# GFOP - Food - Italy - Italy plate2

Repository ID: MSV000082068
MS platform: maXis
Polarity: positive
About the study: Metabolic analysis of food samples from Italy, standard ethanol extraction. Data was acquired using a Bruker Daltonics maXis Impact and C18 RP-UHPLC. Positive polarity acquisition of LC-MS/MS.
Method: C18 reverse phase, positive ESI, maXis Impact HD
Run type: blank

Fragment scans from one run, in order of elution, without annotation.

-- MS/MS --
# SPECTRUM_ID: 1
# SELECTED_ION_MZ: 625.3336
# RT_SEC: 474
mass | Relative (%)
---: | ---:
393.971 | 4
455.987 | 3
475.994 | 4
477.989 | 5
540.006 | 15
558.016 | 6
622.029 | 100
623.031 | 27

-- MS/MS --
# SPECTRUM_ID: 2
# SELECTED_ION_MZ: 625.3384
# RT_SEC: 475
mass | Relative (%)
---: | ---:
475.993 | 3
477.991 | 5
540.006 | 13
558.018 | 6
622.029 | 100
623.031 | 28

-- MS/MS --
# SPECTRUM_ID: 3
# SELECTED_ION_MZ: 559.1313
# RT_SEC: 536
mass | Relative (%)
---: | ---:
223.064 | 3
224.062 | 2
225.046 | 3
226.045 | 2
227.039 | 2
266.998 | 1
281.053 | 1
283.048 | 1
285.010 | 3
286.010 | 2
287.008 | 3
299.063 | 3
300.061 | 2
301.059 | 6
302.064 | 2
355.072 | 2
356.072 | 2
357.068 | 6
358.071 | 3
359.066 | 1
559.131 | 100

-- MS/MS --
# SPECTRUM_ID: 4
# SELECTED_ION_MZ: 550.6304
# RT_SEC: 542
mass | Relative (%)
---: | ---:
298.347 | 4
550.628 | 100

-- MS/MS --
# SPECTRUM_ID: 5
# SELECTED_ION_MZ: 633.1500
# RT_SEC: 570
mass | Relative (%)
---: | ---:
223.062 | 5
224.063 | 3
225.052 | 3
227.045 | 2
285.010 | 4
286.010 | 3
287.009 | 2
288.008 | 1
299.064 | 5
300.065 | 2
301.060 | 5
302.062 | 2
355.069 | 5
356.070 | 6
357.069 | 12
358.068 | 1
359.031 | 2
360.029 | 1
361.021 | 3
374.099 | 1
431.088 | 1
633.150 | 100

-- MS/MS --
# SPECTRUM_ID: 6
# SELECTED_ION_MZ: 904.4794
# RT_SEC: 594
mass | Relative (%)
---: | ---:
303.983 | 6
305.981 | 100
306.983 | 19
307.976 | 5
695.462 | 8
738.519 | 14
902.481 | 8
904.480 | 60

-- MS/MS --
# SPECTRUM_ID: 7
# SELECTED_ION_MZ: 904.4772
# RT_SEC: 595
mass | Relative (%)
---: | ---:
164.009 | 5
303.978 | 5
305.980 | 100
306.982 | 15
307.983 | 6
599.504 | 5
738.506 | 6
902.481 | 4
904.477 | 61

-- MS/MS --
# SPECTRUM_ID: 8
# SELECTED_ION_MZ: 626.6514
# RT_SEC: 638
mass | Relative (%)
---: | ---:
190.901 | 13
393.976 | 6
477.003 | 5
477.989 | 8
478.991 | 6
539.998 | 8
541.014 | 21
542.015 | 8
559.027 | 7
622.031 | 8
623.030 | 99
624.032 | 100
625.036 | 9

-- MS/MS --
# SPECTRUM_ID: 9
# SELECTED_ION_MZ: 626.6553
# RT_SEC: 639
mass | Relative (%)
---: | ---:
190.900 | 8
415.974 | 5
477.001 | 7
540.008 | 5
541.010 | 13
559.013 | 5
623.030 | 100
624.031 | 67
625.033 | 7

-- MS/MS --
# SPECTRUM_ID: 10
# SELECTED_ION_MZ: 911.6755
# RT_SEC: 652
mass | Relative (%)
---: | ---:
317.211 | 5
318.217 | 5
633.443 | 8
634.452 | 5
911.675 | 100

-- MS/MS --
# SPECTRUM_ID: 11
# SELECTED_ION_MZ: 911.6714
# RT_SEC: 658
mass | Relative (%)
---: | ---:
317.211 | 12
595.479 | 6
633.447 | 14
634.444 | 5
911.676 | 100

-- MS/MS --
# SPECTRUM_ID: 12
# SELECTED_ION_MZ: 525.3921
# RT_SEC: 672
mass | Relative (%)
---: | ---:
173.989 | 5
190.901 | 6
522.598 | 100
523.599 | 46
525.391 | 81

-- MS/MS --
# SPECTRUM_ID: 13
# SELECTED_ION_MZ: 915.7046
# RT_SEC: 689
mass | Relative (%)
---: | ---:
321.239 | 3
615.506 | 2
617.448 | 3
637.487 | 8
638.483 | 6
913.686 | 3
915.704 | 100

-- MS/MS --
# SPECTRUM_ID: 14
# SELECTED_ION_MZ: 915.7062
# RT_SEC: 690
mass | Relative (%)
---: | ---:
321.239 | 2
595.476 | 2
617.450 | 4
637.483 | 6
638.486 | 5
639.488 | 3
913.684 | 3
915.705 | 100

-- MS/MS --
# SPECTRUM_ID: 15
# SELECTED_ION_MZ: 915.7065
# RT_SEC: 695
mass | Relative (%)
---: | ---:
215.997 | 1
261.222 | 1
319.222 | 2
321.240 | 5
322.249 | 1
595.462 | 1
596.486 | 1
597.487 | 1
615.499 | 1
617.455 | 3
618.456 | 2
635.459 | 1
637.481 | 8
638.485 | 3
913.689 | 7
915.705 | 100

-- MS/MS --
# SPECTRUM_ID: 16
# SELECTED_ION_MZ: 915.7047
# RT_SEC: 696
mass | Relative (%)
---: | ---:
319.224 | 2
321.238 | 5
322.242 | 1
335.256 | 1
595.470 | 2
596.478 | 1
597.486 | 1
598.502 | 1
615.496 | 2
616.496 | 1
617.457 | 3
618.467 | 1
635.470 | 1
637.479 | 9
638.487 | 5
639.491 | 1
913.689 | 8
915.706 | 100

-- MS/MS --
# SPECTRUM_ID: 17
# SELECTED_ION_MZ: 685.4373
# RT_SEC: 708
mass | Relative (%)
---: | ---:
685.436 | 100

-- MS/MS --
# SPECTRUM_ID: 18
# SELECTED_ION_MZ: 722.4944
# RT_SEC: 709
mass | Relative (%)
---: | ---:
215.999 | 5
495.266 | 10
496.270 | 3
551.332 | 15
552.341 | 3
607.392 | 13
608.399 | 5
663.455 | 7
664.459 | 7
685.437 | 100
686.444 | 26

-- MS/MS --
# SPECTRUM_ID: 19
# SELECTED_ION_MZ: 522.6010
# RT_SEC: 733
mass | Relative (%)
---: | ---:
173.990 | 13
215.999 | 11
237.984 | 5
522.596 | 100

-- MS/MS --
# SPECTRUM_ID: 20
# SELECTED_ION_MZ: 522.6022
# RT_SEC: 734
mass | Relative (%)
---: | ---:
87.974 | 8
152.963 | 7
173.988 | 15
215.999 | 8
237.975 | 5
522.598 | 100

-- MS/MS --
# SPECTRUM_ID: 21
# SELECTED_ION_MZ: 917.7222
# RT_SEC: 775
mass | Relative (%)
---: | ---:
173.988 | 3
215.997 | 4
237.980 | 3
319.231 | 4
321.241 | 7
619.469 | 3
637.482 | 4
639.502 | 6
915.703 | 9
917.723 | 100

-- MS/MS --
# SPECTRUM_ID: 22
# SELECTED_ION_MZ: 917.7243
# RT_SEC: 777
mass | Relative (%)
---: | ---:
215.999 | 3
319.225 | 2
321.240 | 8
597.480 | 2
619.470 | 3
637.490 | 5
638.490 | 3
639.493 | 5
640.500 | 3
915.707 | 8
917.721 | 100
